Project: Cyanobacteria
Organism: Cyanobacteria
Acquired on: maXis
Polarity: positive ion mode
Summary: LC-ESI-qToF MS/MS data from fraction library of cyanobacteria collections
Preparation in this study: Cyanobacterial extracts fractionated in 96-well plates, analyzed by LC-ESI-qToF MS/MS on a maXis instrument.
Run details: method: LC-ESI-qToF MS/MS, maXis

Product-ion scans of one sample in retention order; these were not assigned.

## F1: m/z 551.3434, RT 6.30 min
mz,intensity
548.235,562
536.226,578
511.941,578
508.309,999
507.389,640
481.274,765
466.255,578
459.817,624
432.920,578
428.814,562
425.211,718
418.006,609
332.940,749
314.856,578
303.164,593
302.828,562
277.077,671
227.956,703
204.977,671
170.093,656
140.075,562
131.077,593

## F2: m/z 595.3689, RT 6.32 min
mz,intensity
547.186,544
531.539,691
508.829,750
469.237,970
436.822,632
434.831,558
417.204,617
370.838,691
364.134,529
331.174,999
262.109,794
254.917,544
243.122,720
241.157,603
219.133,617
195.137,691
170.086,691
165.087,691
158.964,558
155.056,617
140.080,720
127.037,647

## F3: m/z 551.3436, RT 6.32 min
mz,intensity
548.411,744
520.479,763
479.274,654
438.825,726
426.221,672
423.968,781
420.806,690
389.047,999
370.121,981
336.257,744
322.113,690
321.117,926
309.182,708
288.188,835
287.144,799
280.003,854
259.074,654
215.086,799
200.102,744
171.059,599
133.086,781
123.080,872

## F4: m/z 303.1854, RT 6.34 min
mz,intensity
303.189,999
301.134,296
300.291,148
298.937,156
285.219,160
283.129,188
280.166,184
271.121,196
267.099,204
262.116,160
262.043,204
253.162,208
249.109,188
249.071,156
247.084,160
229.102,168
220.934,156
199.148,152
172.095,188
150.134,188
113.056,184
95.022,152

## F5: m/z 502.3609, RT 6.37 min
mz,intensity
485.347,752
470.285,412
462.210,385
445.223,715
434.245,586
415.653,486
389.955,412
363.200,422
359.194,385
341.253,403
293.115,403
292.226,449
291.227,376
288.912,486
226.094,394
192.099,660
189.091,358
166.083,477
164.105,999
148.073,458
136.111,440
136.043,477

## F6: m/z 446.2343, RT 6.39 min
mz,intensity
444.439,738
444.288,630
443.298,661
427.751,830
409.154,999
406.931,738
403.941,692
400.839,722
399.083,722
385.011,845
383.871,753
378.760,738
355.812,692
347.811,630
288.141,799
249.056,646
232.939,799
203.168,615
201.069,722
195.116,861
148.068,738
141.121,646

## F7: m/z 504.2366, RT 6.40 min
mz,intensity
502.386,833
485.363,794
485.334,999
422.216,679
421.214,563
381.181,627
335.258,589
331.239,691
304.128,640
246.128,666
227.143,640
216.097,551
210.103,627
199.095,807
188.110,589
171.105,627
171.061,614
164.108,794
157.100,627
142.066,820
138.089,627
127.057,858

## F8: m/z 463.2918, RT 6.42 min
mz,intensity
461.294,393
434.251,404
402.011,478
383.146,436
381.469,383
345.159,574
338.163,468
337.160,999
332.897,372
327.044,627
325.232,500
276.964,436
253.027,552
221.041,414
215.095,457
215.063,393
171.061,383
156.074,478
139.071,595
128.951,425
119.068,457
96.928,414

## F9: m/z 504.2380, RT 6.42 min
mz,intensity
502.363,843
470.282,765
458.006,703
446.232,796
434.177,687
421.240,812
382.177,671
375.024,640
359.199,999
351.078,640
345.240,640
341.045,640
335.251,687
331.164,703
247.210,796
243.118,734
192.104,703
184.105,749
170.091,640
167.062,890
162.997,703
162.974,843

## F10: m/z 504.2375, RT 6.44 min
mz,intensity
501.864,383
486.270,368
485.348,999
451.829,375
438.230,383
433.742,407
424.875,416
415.159,431
378.443,407
372.181,399
360.209,655
359.720,375
325.254,375
297.130,392
288.912,383
261.950,495
230.150,368
226.954,519
199.093,375
191.814,399
166.091,440
107.090,360

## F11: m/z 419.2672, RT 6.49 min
mz,intensity
416.239,661
377.901,692
375.252,630
371.199,630
364.104,584
350.887,753
340.754,938
324.820,861
323.032,722
320.227,707
313.217,676
313.150,784
297.089,999
286.997,630
281.959,692
271.142,738
239.149,661
230.104,830
223.174,692
216.083,661
207.097,599
193.125,661

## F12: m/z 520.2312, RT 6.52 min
mz,intensity
518.382,999
517.519,597
501.294,708
472.759,610
470.857,583
460.784,624
416.848,929
410.864,722
408.801,652
396.254,819
376.267,569
364.690,610
349.194,555
326.929,583
322.149,624
313.182,597
312.034,597
305.154,749
280.200,652
278.221,583
270.317,555
167.086,805

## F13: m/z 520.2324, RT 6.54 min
mz,intensity
517.372,999
517.257,349
486.669,430
485.296,471
471.535,349
466.058,382
442.888,357
442.265,341
432.227,406
429.285,382
420.481,349
403.182,357
378.854,414
355.298,374
348.848,455
236.198,390
214.865,398
201.095,447
175.096,382
162.106,406
157.020,390
141.069,341

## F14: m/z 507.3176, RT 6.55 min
mz,intensity
505.317,789
487.385,718
459.204,666
445.792,718
433.742,894
432.321,631
432.164,876
427.266,666
413.227,754
411.243,736
380.227,789
319.177,718
305.178,771
243.115,701
227.194,683
226.950,841
214.087,701
209.988,754
182.970,999
173.074,859
158.959,613
116.943,683

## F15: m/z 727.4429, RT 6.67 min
mz,intensity
685.903,631
682.514,631
669.442,578
659.757,723
639.419,749
605.760,644
599.813,578
575.693,999
495.849,762
459.843,565
455.137,933
356.920,670
343.194,565
316.862,578
300.181,618
287.156,604
232.152,565
226.947,933
215.101,604
182.161,736
175.026,604
127.073,604

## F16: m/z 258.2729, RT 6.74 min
mz,intensity
256.321,524
256.262,585
241.142,536
240.194,487
240.157,658
239.142,402
237.963,573
227.110,524
218.901,999
217.144,426
212.755,633
208.135,536
190.161,426
189.160,451
149.134,670
143.992,573
128.956,524
122.060,524
120.987,438
96.101,609
93.882,548

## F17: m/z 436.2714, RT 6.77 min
mz,intensity
434.288,500
433.215,999
433.132,268
422.363,291
398.209,320
394.409,313
392.810,358
376.888,276
371.161,335
367.332,403
317.702,306
303.244,350
296.221,306
289.135,350
288.915,268
259.898,328
201.888,313
181.101,320
157.097,328
149.024,365
109.100,432

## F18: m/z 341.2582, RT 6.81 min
mz,intensity
339.241,322
339.203,252
339.143,301
339.041,242
338.352,338
338.287,328
313.037,231
301.133,263
301.099,252
297.089,274
283.170,274
280.857,231
270.324,285
257.926,226
257.271,258
247.207,268
232.978,279
207.101,999
202.928,258
181.013,247
163.096,247
158.929,220

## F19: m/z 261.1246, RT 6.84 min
mz,intensity
259.284,999
259.193,251
259.110,722
259.075,291
258.275,258
231.156,304
218.912,245
217.049,311
211.062,271
202.933,271
200.102,291
199.987,324
199.050,258
196.852,285
194.930,271
189.859,265
175.961,265
162.972,258
133.981,258

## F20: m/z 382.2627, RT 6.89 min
mz,intensity
380.326,754
380.245,736
372.396,701
361.129,806
307.246,701
290.135,631
276.825,894
257.941,999
198.930,701
175.947,613

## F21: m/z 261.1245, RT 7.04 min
mz,intensity
259.280,999
259.229,202
259.168,193
259.114,491
259.073,355
258.280,697
257.169,210
256.990,171
241.272,180
228.077,153
225.921,158
224.147,228
217.138,223
213.804,162
211.086,188
203.180,162
189.045,193
187.115,254
161.094,254
141.954,153
135.119,197
92.956,210

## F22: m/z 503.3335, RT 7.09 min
mz,intensity
501.368,678
496.292,981
471.262,963
463.217,660
444.049,927
429.177,749
368.160,713
363.193,803
344.933,856
328.788,749
311.205,999
265.252,695
234.101,803
232.125,999
208.103,767
199.112,660
192.078,874
178.135,803
177.119,731
156.079,731
155.106,945
129.984,731

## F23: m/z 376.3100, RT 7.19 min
mz,intensity
374.244,581
374.163,686
355.793,656
344.265,700
343.191,805
333.297,626
331.841,596
316.165,700
309.207,552
297.233,567
289.881,552
266.960,522
262.749,805
258.988,716
255.054,671
226.943,641
183.054,537
176.947,552
175.961,745
158.962,686
151.092,596
145.056,999

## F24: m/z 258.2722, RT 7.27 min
mz,intensity
256.298,546
256.261,999
256.192,463
247.018,391
239.149,515
219.101,525
218.903,566
201.020,360
198.929,494
197.797,556
189.157,422
168.958,402
157.077,422
157.045,391
130.086,443
119.083,608
111.115,412
99.010,391
49.981,453

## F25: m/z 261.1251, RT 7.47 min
mz,intensity
259.277,999
259.171,509
259.105,518
253.112,386
251.945,415
243.932,462
241.275,471
235.104,462
233.018,509
230.162,509
221.192,377
220.930,424
210.109,575
206.997,471
202.095,396
178.967,500
177.066,396
176.006,349
166.215,518
164.903,528

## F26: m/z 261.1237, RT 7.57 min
mz,intensity
259.281,999
259.108,118
259.080,290
258.275,126
248.130,218
244.174,160
243.201,151
237.108,223
219.095,160
214.917,168
213.964,197
209.017,235
195.962,227
188.151,185
183.070,181
180.948,168
178.943,189
161.939,147
160.085,155
143.877,189
116.962,151
47.052,185

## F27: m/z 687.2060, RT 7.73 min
mz,intensity
685.414,31
685.262,28
685.194,26
684.427,30
683.431,53
651.237,30
638.482,27
555.828,31
486.886,26
361.314,26
360.245,26
358.243,58
357.947,44
357.227,28
355.270,124
354.268,518
353.265,999
351.891,30
301.136,33
288.921,28
283.126,32
158.964,26

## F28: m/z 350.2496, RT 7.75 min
mz,intensity
331.283,407
314.276,148
313.271,396
313.201,352
296.194,188
295.193,924
240.236,250
240.157,119
239.238,420
233.142,124
232.130,124
231.141,999
223.048,413
132.005,130
131.001,520
123.114,122
121.033,108
113.026,113
112.027,745
109.099,106
95.083,108
94.018,124

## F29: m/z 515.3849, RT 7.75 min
mz,intensity
513.302,43
501.075,32
405.263,38
387.239,77
371.282,39
370.767,64
352.761,51
352.246,48
351.765,72
351.259,143
350.758,470
350.257,999
350.169,36
331.213,28
314.208,40
313.207,36
295.196,132
231.140,265
223.047,204
131.001,36
121.039,32
112.027,257

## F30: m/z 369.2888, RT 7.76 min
mz,intensity
367.236,112
352.766,134
351.268,139
350.758,232
350.257,999
350.113,115
331.220,208
328.175,190
313.197,203
302.759,93
296.199,93
295.194,230
280.123,163
245.139,102
231.144,270
224.059,112
201.032,190
184.175,147
176.151,102
165.108,102
131.003,107
112.026,152

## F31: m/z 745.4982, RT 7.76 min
mz,intensity
700.503,91
699.505,238
578.131,71
433.240,69
417.230,57
416.237,195
415.236,746
414.268,73
413.269,134
406.248,61
387.240,75
369.230,171
353.266,68
331.215,121
314.208,81
313.204,446
299.185,75
296.198,123
295.193,999
246.721,57
131.000,57
120.886,59

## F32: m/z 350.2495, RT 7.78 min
mz,intensity
332.218,174
331.288,143
315.291,151
314.272,133
313.272,493
313.204,756
301.040,96
296.207,151
295.195,670
256.088,108
240.238,239
240.113,98
239.236,147
232.134,135
231.141,999
223.051,399
147.884,106
131.001,143
121.035,116
112.027,609
98.976,112
88.017,106

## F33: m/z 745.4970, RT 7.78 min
mz,intensity
745.507,277
741.349,38
702.523,39
700.514,90
699.509,335
607.465,39
456.254,46
433.243,57
421.256,73
418.241,42
417.231,54
416.241,239
415.236,999
413.269,269
387.233,88
369.231,151
354.280,37
353.263,54
328.222,40
313.204,136
296.197,58
295.193,327

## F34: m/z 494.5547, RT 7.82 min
mz,intensity
492.272,278
463.791,264
461.296,300
460.411,286
453.308,321
434.849,264
431.989,314
424.891,286
415.240,307
407.859,314
373.207,371
325.124,293
288.920,999
251.070,264
226.952,806
220.925,278
189.086,293
167.145,350
165.013,435
164.921,321
162.926,293
127.145,350

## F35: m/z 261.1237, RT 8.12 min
mz,intensity
259.282,999
259.086,186
258.273,237
244.214,256
242.891,263
240.178,333
239.048,256
226.157,352
221.038,263
219.100,295
177.084,275

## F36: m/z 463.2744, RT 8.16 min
mz,intensity
461.262,672
457.551,654
439.919,999
419.229,672
401.170,781
398.905,636
389.221,672
365.142,672
342.826,636
307.826,636
288.842,690
265.120,690
261.062,708
254.139,690
182.123,636

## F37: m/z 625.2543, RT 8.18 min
mz,intensity
623.371,999
623.245,555
611.566,361
564.228,310
522.266,477
503.249,406
494.249,303
489.237,303
488.854,310
467.228,303
466.247,490
451.208,348
424.901,368
422.242,406
347.048,322
324.132,329
311.125,361
266.103,368
265.962,335
226.946,812
191.180,380
135.003,329

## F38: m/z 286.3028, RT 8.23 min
mz,intensity
284.334,212
284.291,323
284.226,192
284.192,247
268.290,212
265.155,242
249.179,182
244.227,202
243.226,187
230.252,187
220.935,999
217.079,207
175.151,202
169.106,192
165.070,192
159.077,187
156.896,257
143.031,257
136.990,237
109.100,187
105.035,298

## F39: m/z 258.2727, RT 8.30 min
mz,intensity
258.276,999
256.297,73
256.260,164
243.145,71
239.147,83
224.925,118
219.098,96
198.197,79
195.962,79
189.162,85
189.083,73
184.000,81
133.079,73
119.083,77
113.094,89

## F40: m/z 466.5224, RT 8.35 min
mz,intensity
464.448,390
464.401,428
464.310,619
463.780,752
463.280,999
463.179,371
436.906,390
419.852,343
384.965,400
380.110,390
363.194,371
305.321,343
265.966,428
255.067,362
247.132,438
242.919,400
240.879,409
218.866,428
145.962,419
135.114,428
135.006,419
129.053,333

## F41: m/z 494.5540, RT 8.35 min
mz,intensity
492.231,630
491.280,369
488.859,845
463.783,722
445.203,645
442.809,707
424.885,507
408.177,661
357.113,615
307.031,615
295.304,799
290.929,815
288.923,446
270.334,999
242.290,691
226.951,584
198.992,615
191.057,691
56.946,845

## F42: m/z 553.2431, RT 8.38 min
mz,intensity
551.432,163
551.353,999
537.398,167
519.005,159
514.395,148
505.755,152
438.814,159
427.131,179
419.188,272
417.193,198
389.205,159
385.226,156
385.191,159
335.258,167
317.866,148
279.927,163
239.183,183
226.956,229
204.109,144
193.147,210
188.108,175
145.061,148

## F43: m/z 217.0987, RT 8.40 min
mz,intensity
215.126,999
215.088,372
215.043,468
202.123,425
202.095,468
201.897,415
186.123,436
176.080,531
168.042,372
160.859,500
145.071,500

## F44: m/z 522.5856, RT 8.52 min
mz,intensity
520.583,582
519.590,556
518.960,670
503.297,999
492.301,607
487.271,822
477.770,594
469.311,607
385.937,506
375.764,658
357.853,683
320.857,632
316.997,556
299.164,645
289.833,506
278.224,506
270.314,531
265.145,607
227.161,594
189.089,531
175.072,619
158.962,544

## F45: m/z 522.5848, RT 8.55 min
mz,intensity
520.318,547
520.160,547
519.861,589
518.685,602
503.306,547
502.304,999
500.472,534
494.763,643
485.777,507
462.231,671
456.192,520
406.882,602
379.888,602
374.888,534
362.131,616
356.840,520
343.061,561
275.201,547
271.315,944
200.950,561
200.121,684
128.953,575

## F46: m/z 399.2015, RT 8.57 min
mz,intensity
397.232,999
357.152,466
353.876,522
351.850,500
327.211,647
323.246,556
312.966,533
312.149,602
300.152,500
296.299,874
284.829,511
283.249,454
275.125,522
265.963,817
262.919,454
255.129,511
253.111,579
252.181,454
235.915,500
215.048,579
158.979,511
116.051,511

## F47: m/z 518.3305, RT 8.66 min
mz,intensity
518.335,741
516.333,505
515.390,427
505.692,483
493.274,393
485.291,977
475.272,393
470.878,449
456.954,438
447.263,449
443.206,460
436.132,505
381.306,494
366.935,393
270.307,999
247.861,449
237.082,427
176.063,505

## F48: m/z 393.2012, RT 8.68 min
mz,intensity
391.209,999
391.164,650
390.194,618
376.748,698
375.374,618
375.216,682
368.874,698
366.710,745
363.261,682
350.239,571
350.098,841
347.974,571
342.225,682
337.024,586
334.216,650
333.205,586
328.012,666
327.933,919
325.271,586
325.075,919
226.954,666
124.055,634

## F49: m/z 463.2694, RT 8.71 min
mz,intensity
461.483,527
461.265,513
452.789,500
452.290,832
395.208,541
393.208,541
392.884,596
327.922,610
321.110,708
243.124,680
242.283,999
228.958,486
154.986,763

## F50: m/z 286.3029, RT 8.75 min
mz,intensity
284.290,862
268.303,999
233.197,725
220.935,529
209.879,803
203.138,999
186.966,783

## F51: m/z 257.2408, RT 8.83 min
mz,intensity
243.981,819
229.211,606
223.135,884
219.098,868
217.126,819
216.150,704
215.197,802
214.914,786
213.920,655
213.167,688
207.145,917
191.996,770
189.165,999
189.138,737
187.162,671
187.055,737
158.987,655
151.038,671
133.075,786
127.053,671
125.106,770
97.065,704

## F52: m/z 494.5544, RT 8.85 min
mz,intensity
492.313,724
491.320,724
477.426,689
456.320,637
448.260,603
437.142,999
366.820,655
362.931,672
356.833,672
320.860,637
312.846,655
288.920,482
281.110,861
278.902,706
270.307,792
242.854,758
242.289,913
226.956,775
220.940,655
141.064,637

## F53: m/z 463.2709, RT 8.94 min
mz,intensity
421.394,871
410.148,914
349.986,871
242.283,701
226.952,744
214.249,999
170.993,765

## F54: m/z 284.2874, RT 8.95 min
mz,intensity
282.286,639
274.135,770
268.304,639
244.254,573
241.135,589
218.147,917
205.105,639
188.990,737
182.190,704
167.166,786
135.115,737
102.094,999
102.061,671

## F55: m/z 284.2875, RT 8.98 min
mz,intensity
282.277,999
268.308,530
267.164,626
265.041,445
263.976,542
255.171,554
251.215,566
244.071,517
241.268,481
239.149,445
231.909,626
217.885,710
215.045,445
214.905,445
185.035,445
141.958,602
125.090,494
121.096,614
100.076,566
99.861,433
97.104,578
85.999,445

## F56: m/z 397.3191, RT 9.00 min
mz,intensity
395.280,946
395.207,999
394.209,400
372.844,573
370.734,533
362.104,479
354.284,693
353.330,652
327.941,866
314.005,533
313.256,320
307.867,479
282.901,493
262.915,466
229.850,586
190.932,506
171.070,759
141.928,626

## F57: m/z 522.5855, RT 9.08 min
mz,intensity
520.577,999
520.445,328
519.341,300
518.816,293
514.102,286
503.288,440
501.262,377
490.827,286
486.296,391
484.367,286
449.164,293
444.280,342
415.390,300
383.455,286
373.303,307
323.229,307
315.221,293
300.060,286
288.926,286
270.315,866
262.069,356
166.081,335

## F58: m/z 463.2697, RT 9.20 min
mz,intensity
461.389,650
450.189,698
397.228,698
396.899,856
375.922,999
301.195,587
280.110,714
270.303,571
257.098,587
255.079,571
213.071,618
171.055,809

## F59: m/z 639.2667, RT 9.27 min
mz,intensity
636.405,177
635.478,177
621.275,364
579.254,390
562.245,187
561.244,280
553.276,255
552.268,586
551.247,242
536.269,351
535.268,477
523.234,203
507.275,999
503.248,190
478.191,174
466.234,377
465.227,419
449.230,197
421.236,197
407.224,267
283.286,190
218.206,171

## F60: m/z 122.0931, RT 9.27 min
mz,intensity
122.096,999
120.079,50
108.076,54
107.073,234
106.065,98
103.954,51
95.067,40
93.054,51
92.047,47
